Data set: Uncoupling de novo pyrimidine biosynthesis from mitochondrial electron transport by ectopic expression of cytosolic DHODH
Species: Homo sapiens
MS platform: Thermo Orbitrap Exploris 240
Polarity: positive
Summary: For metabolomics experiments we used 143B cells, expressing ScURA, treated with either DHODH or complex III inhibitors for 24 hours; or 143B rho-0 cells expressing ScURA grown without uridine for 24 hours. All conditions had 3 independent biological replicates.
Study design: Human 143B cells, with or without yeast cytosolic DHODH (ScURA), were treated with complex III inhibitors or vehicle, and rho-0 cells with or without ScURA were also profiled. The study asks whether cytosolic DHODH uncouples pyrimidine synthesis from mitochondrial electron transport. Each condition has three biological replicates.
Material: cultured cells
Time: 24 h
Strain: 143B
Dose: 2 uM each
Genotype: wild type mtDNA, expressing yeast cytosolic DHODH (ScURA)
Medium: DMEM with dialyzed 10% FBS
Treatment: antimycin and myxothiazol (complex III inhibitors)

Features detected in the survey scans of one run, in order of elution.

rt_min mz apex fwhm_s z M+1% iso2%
1.39 195.102 1.4e5 13 - - -
1.39 205.143 1.4e5 10 - - -
1.39 260.194 1.4e5 10 - - -
1.39 317.288 1.3e5 4 - - -
1.41 278.248 5.3e5 16 1 24 -
1.41 249.185 4.9e5 15 - - -
1.41 373.062 4.7e5 8 - - -
1.41 395.243 4.6e5 20 - - -
1.41 101.060 3.7e5 13 - - -
1.41 274.201 3.3e5 8 - - -
1.41 466.329 2.8e5 15 - - -
1.41 546.355 2.7e5 22 - - -
1.41 438.298 2.5e5 18 - - -
1.41 490.243 2.3e5 21 - - -
1.41 272.222 2.1e5 11 - - -
1.41 197.154 1.9e5 16 - - -
1.41 268.191 1.8e5 10 - - -
1.41 488.173 1.6e5 17 - - -
1.41 379.070 1.6e5 7 - - -
1.41 476.306 1.6e5 11 - - -
1.41 115.075 1.5e5 11 - - -
1.41 219.175 1.5e5 12 - - -
1.41 491.361 1.5e5 9 - - -
1.41 193.159 1.4e5 11 - - -
1.41 283.283 1.4e5 15 - - -
1.41 251.164 1.4e5 17 - - -
1.41 123.117 1.3e5 17 - - -
1.41 209.117 1.3e5 14 - - -
1.41 417.225 1.3e5 12 - - -
1.41 371.316 1.2e5 165 - - -
1.41 307.111 1.1e5 7 - - -
1.41 151.112 1.1e5 12 - - -
1.42 497.343 8.3e5 17 - - -
1.42 434.339 6.3e5 21 - - -
1.42 211.133 3.7e5 11 - - -
1.42 200.164 3.6e5 12 - - -
1.42 240.196 3.4e5 13 - - -
1.42 292.227 3.0e5 18 - - -
1.42 482.360 3.0e5 17 - - -
1.42 211.169 2.8e5 10 - - -
1.42 193.122 2.4e5 13 - - -
1.42 191.128 2.4e5 13 - - -
1.42 223.169 2.3e5 15 - - -
1.42 363.178 2.2e5 8 - - -
1.42 408.324 2.0e5 16 - - -
1.42 186.185 1.9e5 8 - - -
1.42 568.340 1.9e5 19 - - -
1.42 495.327 1.9e5 9 - - -
1.42 131.107 1.7e5 10 - - -
1.42 161.096 1.3e5 21 - - -
1.42 164.079 1.1e5 7 - - -
1.42 279.170 1.1e5 6 - - -
1.42 255.195 1.1e5 9 - - -
1.44 239.128 1.0e6 11 1 19 -
1.44 358.223 6.5e5 11 - - -
1.44 227.164 6.1e5 10 - - -
1.44 172.170 5.9e5 10 - - -
1.44 225.148 4.9e5 14 - - -
1.44 198.185 4.8e5 10 - - -
1.44 242.175 4.5e5 12 - - -
1.44 224.164 4.0e5 14 - - -
1.44 171.102 3.8e5 12 - - -
1.44 518.322 3.7e5 18 - - -
1.44 272.258 3.4e5 17 - - -
1.44 251.185 3.2e5 11 - - -
1.44 185.117 3.2e5 17 - - -
1.44 238.180 2.8e5 8 - - -
1.44 224.186 2.8e5 8 - - -
1.44 107.070 2.7e5 11 - - -
1.44 207.138 2.7e5 14 - - -
1.44 230.139 2.7e5 11 - - -
1.44 180.175 2.6e5 7 - - -
1.44 213.112 2.5e5 13 - - -
1.44 153.091 2.5e5 13 - - -
1.44 245.175 2.3e5 7 - - -
1.44 169.122 2.3e5 15 - - -
1.44 320.256 2.2e5 15 - - -
1.44 330.264 2.2e5 21 - - -
1.44 235.169 2.1e5 16 - - -
1.44 433.242 2.1e5 15 - - -
1.44 290.269 2.0e5 9 - - -
1.44 328.248 1.9e5 18 - - -
1.44 212.201 1.9e5 10 - - -
1.44 214.180 1.7e5 13 - - -
1.44 409.162 1.7e5 14 - - -
1.44 243.159 1.6e5 9 - - -
1.44 336.251 1.5e5 13 - - -
1.44 199.133 1.5e5 19 - - -
1.44 371.327 1.5e5 12 - - -
1.44 267.159 1.5e5 13 - - -
1.44 254.248 1.4e5 17 - - -
1.44 332.280 1.3e5 18 - - -
1.44 380.301 1.3e5 7 - - -
1.46 266.173 8.0e5 7 - - -
1.46 245.186 6.4e5 7 - - -
1.46 181.122 3.5e5 16 - - -
1.46 468.309 3.3e5 15 - - -
1.46 217.107 3.2e5 13 - - -
1.46 388.254 2.8e5 11 - - -
1.46 73.065 2.6e5 10 - - -
1.46 229.143 2.2e5 11 - - -
1.46 181.159 2.0e5 14 - - -
1.46 347.254 2.0e5 6 - - -
1.46 309.127 1.9e5 5 - - -
1.46 180.159 1.6e5 5 - - -
1.46 191.143 1.6e5 11 - - -
1.46 105.034 1.5e5 10 - - -
1.46 284.186 1.4e5 8 - - -
1.46 102.091 1.2e5 23 - - -
1.46 204.138 1.2e5 9 - - -
1.46 292.176 9.3e4 6 - - -
1.47 494.324 4.4e5 17 - - -
1.47 186.149 3.6e5 11 - - -
1.47 432.280 2.1e5 11 - - -
1.47 117.091 2.0e5 10 - - -
1.47 498.346 1.7e5 14 - - -
1.47 489.230 1.4e5 6 - - -
1.47 218.154 1.2e5 6 - - -
1.49 343.296 5.7e5 7 1 19 -
1.49 197.117 3.0e5 17 - - -
1.49 253.155 2.3e5 40 - - -
1.49 196.170 2.2e5 10 - - -
1.49 97.065 1.9e5 10 - - -
1.49 398.129 1.9e5 11 - - -
1.49 177.127 1.7e5 16 - - -
1.49 288.290 1.6e5 14 - - -
1.49 225.112 1.5e5 9 - - -
1.49 258.134 1.2e5 8 - - -
1.50 171.149 7.6e5 317 - - -
1.50 257.222 7.4e5 8 1 15 -
1.50 183.102 6.8e5 9 - - -
1.50 252.157 6.6e5 6 - - -
1.50 243.207 6.2e5 7 - - -
1.50 172.133 5.8e5 9 - - -
1.50 179.128 5.0e5 7 - - -
1.50 180.102 5.0e5 9 - - -
1.50 184.170 4.6e5 6 - - -
1.50 228.159 4.5e5 13 - - -
1.50 300.290 4.4e5 32 - - -
1.50 155.107 3.6e5 8 - - -
1.50 166.159 3.0e5 5 - - -
1.50 216.196 2.4e5 9 - - -
1.50 165.091 2.3e5 11 - - -
1.50 179.107 2.2e5 18 - - -
1.50 231.159 1.8e5 6 - - -
1.50 109.101 1.5e5 10 - - -
1.50 265.155 1.3e5 4 - - -
1.50 164.107 1.3e5 7 - - -
1.50 173.117 1.2e5 6 - - -
1.50 402.249 1.2e5 6 - - -
1.52 193.144 7.9e5 6 - - -
1.52 231.170 7.4e5 6 - - -
1.52 344.228 5.3e5 7 - - -
1.52 411.358 2.3e5 14 - - -
1.52 210.149 2.3e5 7 - - -
1.52 215.128 1.9e5 10 - - -
1.52 209.138 1.1e5 10 - - -
1.53 165.112 9.0e5 5 - - -
1.53 300.202 8.7e5 6 - - -
1.53 283.175 4.6e5 5 - - -
1.53 229.191 3.9e5 5 - - -
1.53 185.128 3.3e5 6 - - -
1.53 174.149 3.2e5 8 - - -
1.53 223.133 1.9e5 13 - - -
1.53 180.138 1.7e5 6 - - -
1.53 103.075 1.5e5 5 - - -
1.53 164.071 1.3e5 8 - - -
1.53 135.102 1.3e5 7 - - -
1.53 202.180 1.2e5 7 - - -
1.53 139.075 1.2e5 7 - - -
1.53 146.118 9.2e4 10 - - -
1.55 167.107 1.0e6 9 - - -
1.55 306.181 9.7e5 5 - - -
1.55 229.155 9.7e5 4 - - -
1.55 202.144 8.9e5 3 - - -
1.55 311.185 8.7e5 4 - - -
1.55 244.154 8.4e5 4 - - -
1.55 256.175 7.3e5 4 - - -
1.55 217.155 7.0e5 3 - - -
1.55 156.138 6.9e5 6 - - -
1.55 176.074 6.8e5 4 - - -
1.55 226.144 6.4e5 4 - - -
1.55 258.170 5.5e5 6 - - -
1.55 170.154 5.1e5 4 - - -
1.55 246.170 4.8e5 5 - - -
1.55 219.113 4.5e5 9 - - -
1.55 238.141 4.3e5 4 - - -
1.55 261.121 4.1e5 7 - - -
1.55 240.159 3.7e5 7 - - -
1.55 232.154 3.7e5 4 - - -
1.55 218.139 3.6e5 5 - - -
1.55 260.186 3.4e5 13 - - -
1.55 203.139 3.2e5 5 - - -
1.55 169.086 3.1e5 15 - - -
1.55 215.175 2.9e5 4 - - -
1.55 204.123 2.8e5 6 - - -
1.55 201.160 2.7e5 4 - - -
1.55 212.128 2.6e5 6 - - -
1.55 227.128 2.5e5 14 - - -
1.55 214.144 2.5e5 7 - - -
1.55 200.128 2.4e5 7 - - -
1.55 222.112 2.3e5 6 - - -
1.55 202.086 2.3e5 10 - - -
1.55 122.096 2.2e5 8 - - -
1.55 141.091 2.2e5 8 - - -
1.55 201.112 2.1e5 7 - - -
1.55 182.118 2.1e5 7 - - -
1.55 199.096 2.0e5 13 - - -
1.55 168.102 1.9e5 4 - - -
1.55 299.149 1.8e5 6 - - -
1.55 181.086 1.7e5 9 - - -
1.55 192.102 1.7e5 7 - - -
1.55 89.060 1.6e5 25 - - -
1.55 256.154 1.6e5 8 - - -
1.55 178.086 1.5e5 6 - - -
1.55 321.131 1.5e5 5 - - -
1.55 414.333 1.4e5 4 - - -
1.55 142.123 1.4e5 7 - - -
1.55 234.134 1.4e5 6 - - -
1.55 133.086 1.4e5 10 - - -
1.55 168.138 1.3e5 9 - - -
1.55 196.133 1.3e5 6 - - -
1.55 121.101 1.3e5 14 - - -
1.55 149.096 1.1e5 6 - - -
1.55 158.118 1.1e5 9 - - -
1.55 193.134 1.1e5 5 - - -
1.56 285.133 9.5e5 6 1 20 -
1.56 188.128 8.4e5 4 - - -
1.56 165.076 6.2e5 5 - - -
1.56 186.112 6.1e5 7 - - -
1.56 228.123 3.4e5 5 - - -
1.56 445.233 3.4e5 5 - - -
1.56 388.196 3.0e5 6 - - -
1.56 302.160 2.8e5 5 - - -
1.56 209.102 2.4e5 3 - - -
1.56 196.097 2.1e5 7 - - -
1.56 257.150 2.0e5 3 - - -
1.56 237.196 1.9e5 21 - - -
1.56 260.149 1.9e5 5 - - -
1.56 214.107 1.9e5 4 - - -
1.56 187.144 1.7e5 4 - - -
1.56 132.102 1.6e5 14 - - -
1.56 187.096 1.5e5 9 - - -
1.56 246.134 1.5e5 16 - - -
1.56 178.123 1.2e5 21 - - -
1.58 194.118 6.7e5 27 - - -
1.58 353.117 3.5e5 6 - - -
1.58 216.066 3.2e5 20 - - -
1.58 323.089 2.4e5 8 - - -
1.58 174.112 1.8e5 13 - - -
1.58 156.102 1.3e5 7 - - -
1.58 330.191 1.2e5 10 - - -
1.58 116.071 1.1e5 22 - - -
1.60 156.981 2.9e5 9 - - -
1.60 168.123 2.0e5 40 - - -
1.60 166.107 1.3e5 61 - - -
1.60 89.107 8.9e4 21 - - -
1.60 193.095 8.7e4 16 - - -
1.60 471.177 7.5e4 6 - - -
1.61 151.096 8.5e5 38 1 8 -
1.61 250.051 6.3e5 23 - - -
1.61 172.116 5.0e5 21 - - -
1.61 86.060 3.9e5 24 - - -
1.61 274.274 2.0e5 19 - - -
1.61 354.036 1.5e5 21 - - -
1.61 198.953 1.1e5 14 - - -
1.61 176.971 1.0e5 16 - - -
1.61 401.195 9.6e4 9 - - -
1.61 148.043 9.4e4 10 - - -
1.61 273.091 9.1e4 11 - - -
1.61 393.292 7.8e4 16 - - -
1.61 112.087 7.4e4 21 - - -
1.63 146.165 4.1e5 20 - - -
1.63 191.111 3.8e5 16 - - -
1.63 158.096 2.3e5 12 - - -
1.63 269.099 1.7e5 22 - - -
1.63 142.948 1.5e5 21 - - -
1.63 315.159 1.4e5 17 - - -
1.63 72.081 1.4e5 25 - - -
1.63 220.935 1.2e5 17 - - -
1.63 146.096 1.1e5 10 - - -
1.63 142.086 8.9e4 15 - - -
1.63 423.183 8.1e4 22 - - -
1.63 131.082 7.4e4 13 - - -
1.63 429.240 7.2e4 34 - - -
1.63 154.086 6.3e4 6 - - -
1.64 355.064 1.4e5 10 - - -
1.64 220.127 1.3e5 8 - - -
1.64 138.091 1.2e5 7 - - -
1.64 410.041 1.0e5 14 - - -
1.64 232.040 9.3e4 14 - - -
1.64 206.139 8.3e4 11 - - -
1.64 97.991 7.8e4 15 - - -
1.64 301.293 6.2e4 13 - - -
1.66 172.097 6.1e5 15 1 10 -
1.66 258.074 2.6e5 8 - - -
1.66 461.211 1.4e5 7 - - -
1.66 362.059 1.2e5 8 - - -
1.66 304.074 1.0e5 7 - - -
1.66 435.177 7.4e4 7 - - -
1.66 124.076 6.3e4 13 - - -
1.67 202.107 8.7e5 10 1 11 -
1.67 184.097 4.1e5 9 - - -
1.67 453.188 3.2e5 10 1 17 -
1.67 264.082 3.0e5 7 - - -
1.67 90.055 9.7e4 11 - - -
1.67 232.112 6.4e4 8 - - -
1.67 98.024 6.4e4 6 - - -
1.67 157.085 6.1e4 9 - - -
1.69 178.107 1.7e5 30 - - -
1.69 227.175 1.4e5 10 - - -
1.69 160.097 9.3e4 11 - - -
1.69 147.076 6.6e4 26 - - -
1.69 323.181 6.4e4 6 - - -
1.70 156.081 2.7e5 11 - - -
1.70 130.086 1.4e5 31 - - -
1.70 191.081 1.0e5 15 - - -
1.70 210.134 8.3e4 71 - - -
1.72 436.342 1.8e5 25 - - -
1.72 139.050 7.6e4 15 - - -
1.72 173.071 6.7e4 15 - - -
1.73 445.165 2.6e5 28 - - -
1.73 160.076 1.1e5 11 - - -
1.73 115.088 7.2e4 8 - - -
1.75 148.097 1.1e5 40 - - -
1.77 271.075 1.4e5 18 - - -
1.77 150.112 9.9e4 22 - - -
1.77 144.927 6.2e4 36 - - -
1.78 164.930 1.4e5 22 - - -
1.78 120.066 6.2e4 19 - - -
1.81 110.060 8.9e4 18 - - -
1.83 212.033 1.7e5 36 - - -
1.83 166.975 1.1e5 35 - - -
1.87 234.918 1.1e5 27 - - -
1.87 362.023 7.7e4 27 - - -
1.89 296.052 1.6e5 32 - - -
1.89 256.059 1.2e5 37 - - -
1.94 194.085 7.9e5 17 - - -
1.94 128.954 3.6e5 41 - - -
1.94 62.982 1.1e5 43 - - -
1.94 488.225 8.5e4 23 - - -
1.95 319.055 6.5e4 42 - - -
1.97 167.093 1.2e5 7 - - -
2.01 168.946 8.5e4 28 - - -
2.03 264.082 1.2e5 10 - - -
2.19 488.227 6.5e4 20 - - -
2.39 85.076 8.6e5 4 - - -
2.39 74.060 3.3e5 4 - - -
2.39 98.071 2.3e5 4 - - -
2.39 101.071 2.2e5 4 - - -
2.39 103.087 1.5e5 4 - - -
2.39 331.202 8.5e4 29 1 27 -
2.41 225.196 1.7e5 18 - - -
2.42 432.281 6.9e4 24 - - -
2.45 170.096 1.4e5 24 - - -
2.45 251.185 1.2e5 32 - - -
2.45 193.134 9.5e4 15 - - -
2.47 214.253 4.7e5 9 1 16 -
2.47 208.170 3.0e5 29 - - -
2.47 212.165 2.1e5 7 - - -
2.47 165.076 1.8e5 6 - - -
2.47 313.176 1.7e5 14 - - -
2.47 400.245 1.3e5 28 - - -
2.47 227.175 1.1e5 6 - - -
2.47 241.204 7.0e4 7 - - -
2.47 730.539 7.0e4 15 - - -
2.47 340.358 6.2e4 5 - - -
2.49 360.363 9.8e5 6 1 28 -
2.49 96.044 3.2e5 4 - - -
2.49 285.133 3.0e5 5 - - -
2.49 272.259 2.9e5 14 1 15 -
2.49 244.264 2.3e5 6 - - -
2.49 230.175 2.2e5 5 - - -
2.49 262.144 2.1e5 5 - - -
2.49 283.122 2.0e5 4 - - -
2.49 399.213 1.6e5 4 - - -
2.49 175.087 1.5e5 3 - - -
2.49 302.160 1.4e5 4 - - -
2.49 318.300 1.4e5 8 - - -
2.49 127.087 1.2e5 4 - - -
2.49 156.138 1.2e5 6 - - -
2.49 298.347 1.2e5 5 - - -
2.49 193.144 1.0e5 27 - - -
2.49 285.098 9.5e4 5 - - -
2.49 256.166 9.1e4 11 - - -
2.49 336.181 7.7e4 20 - - -
2.49 343.296 7.6e4 4 - - -
2.49 195.113 7.4e4 7 - - -
2.49 270.191 7.2e4 37 - - -
2.49 226.926 7.1e4 7 - - -
2.49 329.186 7.1e4 6 - - -
2.49 663.454 6.8e4 29 - - -
2.49 272.295 6.7e4 6 - - -
2.50 219.134 1.1e6 3 1 10 -
2.50 124.059 8.7e5 4 - - -
2.50 260.161 8.2e5 4 1 15 -
2.50 204.123 8.1e5 4 - - -
2.50 203.139 7.9e5 3 - - -
2.50 216.159 5.8e5 4 - - -
2.50 202.144 5.4e5 3 - - -
